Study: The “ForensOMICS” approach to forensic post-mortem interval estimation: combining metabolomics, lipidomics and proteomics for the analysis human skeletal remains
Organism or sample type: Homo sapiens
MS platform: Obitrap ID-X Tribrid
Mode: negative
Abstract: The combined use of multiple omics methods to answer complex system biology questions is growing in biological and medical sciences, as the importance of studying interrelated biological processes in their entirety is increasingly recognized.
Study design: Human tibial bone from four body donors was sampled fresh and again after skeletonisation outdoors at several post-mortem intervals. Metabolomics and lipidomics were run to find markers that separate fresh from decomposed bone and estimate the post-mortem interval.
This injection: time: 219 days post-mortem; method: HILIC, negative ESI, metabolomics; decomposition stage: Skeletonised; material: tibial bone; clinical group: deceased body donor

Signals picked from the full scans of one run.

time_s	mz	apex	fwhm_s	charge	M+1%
157	635.378	3.8e4	10	-	-
157	521.081	3.6e4	6	1	48
157	526.350	3.5e4	4	-	-
157	401.229	5.7e4	8	-	-
157	769.493	3.0e4	9	-	-
158	563.285	1.2e5	6	1	36
158	419.351	7.1e4	6	1	41
158	491.338	7.1e4	6	-	-
158	677.262	6.5e4	6	1	64
158	477.122	6.4e4	5	1	33
158	648.391	6.1e4	5	1	34
158	748.145	4.7e4	9	-	-
158	795.614	4.5e4	7	1	71
158	553.256	4.3e4	6	1	30
158	603.111	3.4e4	4	-	-
158	531.328	3.4e4	7	-	-
158	362.245	3.3e4	5	-	-
158	362.289	3.3e4	5	-	-
158	598.128	2.8e4	7	1	54
158	513.061	2.7e4	5	-	-
158	580.275	5.1e4	6	1	38
158	353.181	4.3e4	5	1	31
158	433.330	4.1e4	9	1	43
158	721.126	3.0e4	8	-	-
158	557.106	2.7e4	4	-	-
159	485.067	6.2e4	5	-	-
160	503.375	9.3e4	6	1	38
160	643.421	7.1e4	6	1	46
160	655.455	5.4e4	6	-	-
160	610.456	4.8e4	18	-	-
160	473.325	3.6e4	5	-	-
160	401.271	3.1e4	5	-	-
160	695.439	3.0e4	6	-	-
160	953.688	2.7e4	6	-	-
160	369.335	2.7e4	6	-	-
160	653.447	6.8e4	6	1	56
160	663.408	3.9e4	21	-	-
161	625.151	2.7e4	14	1	59
161	734.486	7.9e4	5	1	36
163	731.155	8.1e4	5	1	65
163	807.153	6.2e4	5	1	69
163	414.263	4.1e4	6	1	32
163	1012.545	3.1e4	9	-	-
163	921.130	2.9e4	6	-	-
163	455.351	1.6e5	10	1	36
163	1045.074	7.2e4	9	2	106
164	609.375	7.3e4	5	1	24
164	491.228	5.6e4	4	1	37
164	353.304	4.8e4	13	-	-
164	697.487	4.4e4	6	-	-
164	979.552	3.2e4	16	1	70
164	458.347	1.4e5	7	1	35
164	783.509	3.2e4	12	1	51
164	922.130	2.8e4	5	-	-
165	547.434	7.0e4	9	-	-
165	572.324	5.3e4	4	-	-
165	793.440	3.3e4	5	-	-
165	824.142	2.7e4	5	-	-
165	477.302	1.2e5	6	1	40
165	448.318	5.5e4	7	-	-
165	477.343	4.8e4	9	-	-
165	587.301	4.0e4	7	-	-
165	1012.048	3.6e4	8	1	46
165	360.274	3.2e4	5	-	-
166	1010.555	9.2e4	11	2	83
166	657.434	8.6e4	6	1	44
166	531.368	8.1e4	6	1	50
167	781.440	7.3e4	4	1	65
167	586.399	3.5e4	6	-	-
167	723.524	3.4e4	8	-	-
167	774.375	3.2e4	12	-	-
167	491.317	1.1e5	7	1	29
167	561.377	6.5e4	5	1	27
167	403.321	5.9e4	5	1	35
167	374.289	4.5e4	8	-	-
167	473.304	3.9e4	6	-	-
167	677.508	3.2e4	6	-	-
167	502.360	3.1e4	10	-	-
167	634.342	3.1e4	14	-	-
168	439.377	8.2e4	6	1	36
168	521.081	7.4e4	5	1	52
168	669.434	6.0e4	5	1	45
168	636.370	5.3e4	7	-	-
168	990.050	3.3e4	8	-	-
168	639.444	3.3e4	6	1	51
168	548.438	3.2e4	8	-	-
168	679.462	1.5e5	7	-	-
168	722.485	1.2e5	7	1	47
168	1010.053	1.1e5	9	-	-
168	390.890	9.9e4	15	-	-
168	576.469	9.7e4	17	-	-
168	568.359	7.9e4	5	1	44
168	519.369	6.5e4	7	-	-
168	683.420	6.1e4	15	1	48
168	773.484	5.4e4	13	-	-
168	784.596	4.9e4	5	-	-
168	655.440	4.7e4	6	-	-
168	402.284	4.6e4	9	-	-
168	392.255	4.2e4	7	-	-
168	361.124	4.1e4	9	-	-
168	764.576	3.8e4	12	-	-
168	371.064	3.7e4	8	-	-
168	370.158	3.5e4	6	-	-
168	621.456	3.3e4	5	-	-
168	1017.061	3.3e4	8	-	-
168	524.344	3.2e4	5	-	-
168	611.468	2.9e4	8	-	-
168	897.679	2.7e4	5	-	-
169	640.402	9.4e4	5	-	-
169	533.289	6.8e4	5	-	-
169	772.483	6.7e4	14	-	-
169	591.325	5.6e4	6	-	-
169	549.450	4.7e4	28	-	-
169	463.377	4.7e4	8	-	-
169	519.307	4.5e4	9	-	-
169	1011.558	4.3e4	10	-	-
169	551.356	3.8e4	4	-	-
169	601.277	3.3e4	4	-	-
169	400.305	2.8e4	5	-	-
170	497.325	1.4e5	7	1	32
170	691.534	7.5e4	11	1	65
170	600.373	6.3e4	11	-	-
170	523.307	6.0e4	6	-	-
170	438.287	5.7e4	13	-	-
170	989.047	5.3e4	6	2	105
170	705.370	4.7e4	19	-	-
170	613.488	4.2e4	6	1	51
170	705.478	4.2e4	9	-	-
170	377.299	3.6e4	55	-	-
170	779.550	3.0e4	9	-	-
170	405.335	2.9e4	9	-	-
170	993.590	2.9e4	8	1	93
170	581.451	2.7e4	8	-	-
170	403.286	1.3e5	15	1	29
170	569.334	1.3e5	11	1	45
170	673.397	1.2e5	15	1	39
170	683.449	1.2e5	14	-	-
170	648.368	1.0e5	14	1	43
170	439.282	1.0e5	8	-	-
170	511.174	9.4e4	12	1	46
170	523.338	9.1e4	6	-	-
170	596.498	8.9e4	5	1	41
170	564.264	8.6e4	4	-	-
170	461.361	8.4e4	5	-	-
170	587.505	8.2e4	5	-	-
170	1005.566	7.9e4	7	1	65
170	783.593	7.8e4	5	-	-
170	501.357	7.8e4	11	-	-
170	680.466	7.1e4	6	-	-
170	479.408	6.5e4	15	1	25
170	527.303	6.5e4	4	-	-
170	353.162	6.4e4	4	-	-
170	369.083	5.8e4	58	-	-
170	763.573	5.6e4	13	-	-
170	685.449	5.5e4	10	-	-
170	381.335	5.4e4	6	-	-
170	402.263	5.0e4	5	-	-
170	606.321	4.8e4	14	-	-
170	400.094	4.6e4	7	-	-
170	686.426	4.5e4	8	-	-
170	371.315	4.5e4	8	-	-
170	423.143	4.2e4	5	-	-
170	689.392	3.9e4	18	1	49
170	559.306	3.7e4	12	-	-
170	798.578	3.7e4	3	-	-
170	477.156	3.7e4	18	-	-
170	780.560	3.5e4	11	-	-
170	807.581	3.5e4	16	-	-
170	397.087	3.4e4	6	-	-
170	505.334	3.2e4	7	-	-
170	607.383	3.2e4	8	-	-
170	374.130	3.1e4	4	-	-
170	599.326	3.1e4	8	-	-
170	1022.559	3.1e4	4	-	-
170	647.382	3.0e4	25	-	-
171	609.453	1.5e5	29	-	-
171	573.450	1.4e5	8	1	40
171	730.436	1.3e5	15	-	-
171	641.374	1.0e5	14	-	-
171	405.302	1.0e5	14	1	34
171	509.349	9.3e4	9	-	-
171	439.352	7.6e4	11	-	-
171	536.349	7.5e4	5	-	-
171	775.180	6.7e4	5	1	52
171	633.340	6.3e4	18	-	-
171	411.268	6.0e4	7	-	-
171	805.620	5.7e4	13	1	61
171	847.471	5.5e4	13	1	46
171	494.150	5.4e4	15	-	-
171	586.325	5.2e4	8	-	-
171	440.283	5.1e4	7	-	-
171	431.190	5.1e4	4	-	-
171	477.322	4.6e4	3	-	-
171	713.127	4.6e4	4	-	-
171	561.301	4.6e4	10	-	-
171	422.111	4.5e4	11	-	-
171	644.380	4.4e4	15	-	-
171	495.382	4.0e4	2	-	-
171	617.425	3.9e4	5	-	-
171	580.528	3.7e4	5	-	-
171	805.568	3.3e4	9	-	-
171	461.325	3.2e4	8	-	-
171	572.341	3.1e4	11	-	-
171	425.304	3.1e4	6	-	-
171	528.289	3.1e4	10	-	-
171	557.466	3.0e4	12	-	-
171	534.282	2.8e4	25	-	-
171	595.376	2.8e4	3	-	-
171	373.043	6.6e4	5	-	-
171	673.448	3.2e4	5	-	-
172	481.424	6.3e4	6	-	-
172	467.300	4.3e4	9	-	-
172	499.341	1.1e5	8	1	37
172	595.256	5.9e4	4	-	-
172	536.197	5.4e4	14	-	-
172	642.375	5.0e4	15	-	-
172	909.015	4.9e4	4	2	68
172	786.612	4.6e4	6	-	-
172	441.279	4.6e4	7	-	-
172	638.386	4.5e4	8	-	-
172	551.465	4.3e4	12	-	-
172	463.325	4.2e4	12	-	-
172	590.279	4.1e4	6	-	-
172	578.512	4.1e4	4	-	-
172	409.289	3.5e4	6	-	-
172	583.213	3.5e4	19	-	-
172	353.279	3.1e4	5	-	-
172	614.391	3.1e4	13	-	-
172	1023.568	3.0e4	9	-	-
172	367.320	2.9e4	17	-	-
173	559.482	1.6e5	8	1	36
173	613.520	1.5e5	7	1	48
173	369.157	1.3e5	22	-	-
173	489.320	1.0e5	6	1	29
173	731.438	7.7e4	16	1	52
173	563.502	7.0e4	4	1	37
173	684.453	6.5e4	12	-	-
173	695.484	5.4e4	11	-	-
173	727.607	4.7e4	9	-	-
173	1131.580	4.6e4	6	-	-
173	452.310	4.1e4	11	-	-
173	377.242	3.5e4	9	-	-
173	1158.598	3.4e4	5	-	-
173	495.151	3.2e4	8	-	-
173	615.166	2.9e4	6	-	-
173	737.503	2.9e4	6	-	-
173	545.467	2.9e4	10	-	-
174	653.460	9.9e4	6	1	49
174	521.323	5.4e4	10	-	-
174	520.848	4.9e4	21	-	-
174	434.325	4.8e4	4	1	37
174	825.103	4.0e4	6	1	60
174	379.177	3.4e4	8	-	-
174	396.846	2.8e4	32	-	-
174	683.153	2.8e4	6	3	123
174	511.307	1.4e5	5	1	37
174	553.354	1.1e5	5	1	33
174	604.459	7.1e4	5	-	-
174	785.607	6.2e4	9	-	-
174	388.305	5.9e4	8	-	-
174	908.514	4.7e4	7	-	-
174	483.382	3.5e4	8	-	-
174	1104.969	2.8e4	6	-	-
175	527.286	7.7e4	6	-	-
175	547.482	5.6e4	17	1	54
175	469.127	3.9e4	15	-	-
175	821.598	3.5e4	8	-	-
175	1132.582	3.1e4	7	1	96
175	643.373	2.7e4	5	-	-
175	643.440	9.6e4	19	1	42
175	451.308	9.1e4	14	-	-
175	797.525	5.7e4	11	1	50
175	567.086	5.7e4	10	-	-
175	710.469	5.5e4	14	1	42
175	568.087	3.5e4	8	-	-
175	625.260	3.3e4	17	-	-
176	744.420	1.4e5	5	1	45
176	407.351	1.4e5	6	1	26
176	467.318	1.4e5	5	1	34
176	617.476	5.5e4	9	1	46
176	625.448	4.8e4	5	-	-
176	366.086	3.7e4	40	-	-
176	617.516	3.3e4	5	-	-
176	608.469	3.3e4	9	-	-
176	548.438	3.2e4	6	-	-
176	469.911	2.9e4	9	-	-
176	493.424	2.9e4	8	-	-
176	383.177	2.8e4	5	-	-
177	479.318	1.0e5	8	1	45
177	993.567	6.3e4	6	1	73
177	734.391	3.8e4	5	-	-
177	669.492	3.7e4	5	-	-
177	370.294	2.8e4	5	-	-
177	688.389	5.0e4	15	-	-
177	569.451	4.3e4	5	-	-
177	431.351	3.4e4	13	-	-
177	787.495	2.8e4	4	-	-
178	387.201	4.0e4	4	-	-
178	477.357	3.5e4	5	-	-
178	663.454	3.1e4	5	-	-
178	761.464	2.7e4	12	-	-
178	808.458	4.1e4	10	1	54
178	662.839	3.2e4	40	-	-
178	401.923	3.1e4	15	-	-
178	448.848	3.0e4	11	-	-
178	774.375	2.9e4	31	-	-
179	673.147	7.5e4	5	1	63
180	665.508	1.3e5	5	1	44
180	772.374	9.7e4	28	-	-
180	387.095	6.1e4	5	1	25
180	625.150	3.3e4	7	-	-
180	395.351	3.0e4	11	-	-
180	491.318	1.3e5	5	1	38
180	807.455	6.6e4	8	-	-
180	637.477	5.9e4	6	1	59
180	719.493	4.4e4	15	-	-
180	576.428	3.7e4	7	-	-
180	1019.586	3.1e4	15	-	-
181	672.147	1.3e5	6	-	-
181	671.449	1.1e5	6	-	-
181	515.456	4.8e4	11	-	-
181	731.329	4.6e4	26	-	-
181	795.455	1.0e5	5	1	66
181	822.163	3.9e4	3	-	-
181	983.557	3.5e4	7	-	-
181	527.407	3.1e4	8	-	-
181	599.464	2.9e4	19	-	-
181	995.559	2.8e4	7	-	-
182	673.448	4.7e4	7	-	-
183	811.540	4.2e4	8	-	-
183	835.612	3.3e4	14	-	-
183	535.383	2.7e4	26	-	-
183	397.330	4.9e4	5	-	-
183	736.490	3.5e4	9	-	-
184	650.865	3.6e4	23	-	-
184	632.453	9.5e4	6	1	38
184	417.335	6.9e4	6	-	-
184	560.347	3.1e4	25	-	-
184	801.510	3.0e4	7	-	-
185	419.351	8.9e4	8	1	34
185	463.341	8.0e4	6	1	28
185	385.330	3.0e4	12	-	-
185	998.576	1.2e5	6	1	77
185	1121.579	6.7e4	6	1	69
185	730.327	6.6e4	28	-	-
185	621.482	3.1e4	9	-	-
186	1007.601	9.1e4	5	1	62
186	433.366	5.0e4	14	-	-
187	805.172	4.8e4	5	1	74
187	667.462	4.2e4	5	-	-
187	578.383	3.1e4	4	-	-
187	861.486	2.7e4	9	-	-
187	656.883	4.0e4	26	-	-
187	503.393	3.9e4	6	-	-
188	497.419	5.5e4	6	-	-
188	655.418	5.1e4	4	1	61
188	977.594	4.4e4	5	1	67
188	1091.571	4.1e4	5	1	60
188	881.170	4.1e4	5	1	86
188	994.576	4.0e4	9	-	-
188	506.310	7.2e4	5	1	37
188	620.287	5.8e4	6	1	42
188	523.300	4.8e4	5	-	-
188	967.566	3.8e4	6	-	-
188	517.388	3.0e4	12	1	39
188	683.311	2.9e4	21	-	-
188	496.281	2.8e4	4	-	-
188	445.219	2.7e4	24	-	-
188	658.429	2.7e4	8	-	-
189	736.501	3.3e4	4	-	-
189	369.299	2.7e4	5	-	-
189	407.119	4.4e4	8	-	-
189	397.367	4.1e4	7	-	-
190	749.465	1.5e5	5	1	40
190	720.489	7.2e4	5	-	-
190	634.469	4.7e4	7	-	-
190	641.519	3.6e4	7	-	-
190	624.529	3.2e4	4	-	-
190	684.338	3.1e4	29	-	-
190	615.405	2.7e4	11	-	-
191	466.328	1.3e5	5	1	30
191	1045.574	7.4e4	5	1	78
191	635.472	6.3e4	5	1	30
191	452.344	5.3e4	8	-	-
191	540.370	4.8e4	13	-	-
191	1055.602	4.4e4	5	1	60
191	611.468	3.7e4	21	-	-
191	418.315	3.4e4	4	-	-
191	723.478	3.3e4	11	-	-
191	679.524	1.5e5	6	1	47
191	549.450	1.3e5	6	1	48
191	382.339	1.0e5	17	-	-
191	370.273	5.5e4	6	1	35
191	514.336	3.7e4	6	-	-
192	485.315	5.3e4	4	1	43
192	412.121	5.3e4	22	-	-
192	477.356	5.3e4	6	1	38
192	737.503	3.9e4	7	-	-
192	544.471	3.5e4	7	-	-
192	508.874	2.8e4	11	-	-
